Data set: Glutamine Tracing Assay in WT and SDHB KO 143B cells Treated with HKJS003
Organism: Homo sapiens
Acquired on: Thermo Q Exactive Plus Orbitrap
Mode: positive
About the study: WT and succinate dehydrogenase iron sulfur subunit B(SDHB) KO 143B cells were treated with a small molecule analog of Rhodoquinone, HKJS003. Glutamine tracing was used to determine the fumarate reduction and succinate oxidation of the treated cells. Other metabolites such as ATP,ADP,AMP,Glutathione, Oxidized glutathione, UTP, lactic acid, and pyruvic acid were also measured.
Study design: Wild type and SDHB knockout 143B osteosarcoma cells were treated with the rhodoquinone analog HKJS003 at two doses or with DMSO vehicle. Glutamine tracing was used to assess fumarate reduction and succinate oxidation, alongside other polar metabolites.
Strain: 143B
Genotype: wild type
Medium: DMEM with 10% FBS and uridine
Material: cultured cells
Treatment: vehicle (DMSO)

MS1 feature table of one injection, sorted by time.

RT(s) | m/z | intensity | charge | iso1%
121 | 269.248 | 4.0e4 | - | -
123 | 836.615 | 3.5e5 | 1 | 54
123 | 754.538 | 2.7e5 | 1 | 45
123 | 738.575 | 2.1e5 | - | -
123 | 770.568 | 1.5e5 | 1 | 51
123 | 87.176 | 1.5e5 | - | -
123 | 87.398 | 1.4e5 | - | -
123 | 81.393 | 1.3e5 | - | -
123 | 84.284 | 1.1e5 | - | -
123 | 794.568 | 1.1e5 | 1 | 55
123 | 89.842 | 9.3e4 | - | -
123 | 81.617 | 8.7e4 | - | -
123 | 862.631 | 8.3e4 | - | -
123 | 82.732 | 7.5e4 | - | -
123 | 505.412 | 7.5e4 | - | -
123 | 690.507 | 6.9e4 | - | -
123 | 753.562 | 6.0e4 | - | -
123 | 85.399 | 5.4e4 | - | -
123 | 688.526 | 5.0e4 | - | -
124 | 421.318 | 3.5e5 | 1 | 22
124 | 84.621 | 3.2e5 | - | -
124 | 766.574 | 3.2e5 | 1 | 51
124 | 742.575 | 3.1e5 | 1 | 45
124 | 87.511 | 2.7e5 | - | -
124 | 690.543 | 2.3e5 | 1 | 44
124 | 800.616 | 2.3e5 | - | -
124 | 81.506 | 2.3e5 | - | -
124 | 354.091 | 2.0e5 | - | -
124 | 84.397 | 2.0e5 | - | -
124 | 720.552 | 1.9e5 | 1 | 51
124 | 820.621 | 1.8e5 | 1 | 66
124 | 710.551 | 1.6e5 | - | -
124 | 776.581 | 1.5e5 | 1 | 60
124 | 79.841 | 1.5e5 | - | -
124 | 408.369 | 1.5e5 | - | -
124 | 822.636 | 1.4e5 | 1 | 49
124 | 798.598 | 1.2e5 | 1 | 54
124 | 391.342 | 1.2e5 | - | -
124 | 692.523 | 1.1e5 | - | -
124 | 728.523 | 1.1e5 | - | -
124 | 113.060 | 8.9e4 | - | -
124 | 796.584 | 8.9e4 | - | -
124 | 664.528 | 8.6e4 | - | -
124 | 125.000 | 8.4e4 | - | -
124 | 81.171 | 7.7e4 | - | -
124 | 78.280 | 7.5e4 | - | -
124 | 702.507 | 7.1e4 | - | -
124 | 226.180 | 7.0e4 | - | -
124 | 86.952 | 7.0e4 | - | -
124 | 436.400 | 6.1e4 | - | -
124 | 79.953 | 6.1e4 | - | -
124 | 78.504 | 5.7e4 | - | -
124 | 82.952 | 5.0e4 | - | -
125 | 387.180 | 2.0e5 | - | -
125 | 171.138 | 1.8e5 | - | -
125 | 82.956 | 1.7e5 | - | -
125 | 84.732 | 1.2e5 | - | -
125 | 246.152 | 1.2e5 | - | -
125 | 432.238 | 1.2e5 | - | -
125 | 449.349 | 9.6e4 | - | -
125 | 415.211 | 8.2e4 | - | -
125 | 308.280 | 7.9e4 | - | -
125 | 819.608 | 7.9e4 | - | -
125 | 83.067 | 7.9e4 | - | -
125 | 304.176 | 6.3e4 | - | -
125 | 600.469 | 5.2e4 | - | -
125 | 363.311 | 4.4e4 | - | -
127 | 687.203 | 1.6e5 | 1 | 58
127 | 159.065 | 1.4e5 | - | -
127 | 345.275 | 1.4e5 | - | -
127 | 243.183 | 1.1e5 | - | -
127 | 739.579 | 9.6e4 | 1 | 70
127 | 404.207 | 8.9e4 | - | -
127 | 236.113 | 8.8e4 | - | -
127 | 294.228 | 7.5e4 | - | -
127 | 776.644 | 7.1e4 | - | -
127 | 319.285 | 6.8e4 | - | -
127 | 800.652 | 5.3e4 | - | -
127 | 676.492 | 4.8e4 | - | -
128 | 729.591 | 6.9e4 | - | -
128 | 234.185 | 4.6e4 | - | -
130 | 675.544 | 3.4e5 | 1 | 44
130 | 689.560 | 1.3e5 | - | -
130 | 78.175 | 1.2e5 | - | -
130 | 98.985 | 1.0e5 | - | -
130 | 801.619 | 9.3e4 | - | -
130 | 140.011 | 8.6e4 | - | -
130 | 634.481 | 7.5e4 | - | -
130 | 225.149 | 4.3e4 | - | -
131 | 183.078 | 2.6e5 | - | -
131 | 775.640 | 2.2e5 | - | -
131 | 524.299 | 1.2e5 | - | -
131 | 811.668 | 7.2e4 | - | -
131 | 78.286 | 5.4e4 | - | -
133 | 272.132 | 2.6e5 | - | -
133 | 760.221 | 2.2e5 | - | -
133 | 228.196 | 1.4e5 | - | -
133 | 269.165 | 1.1e5 | - | -
133 | 288.290 | 9.5e4 | - | -
133 | 599.320 | 7.0e4 | - | -
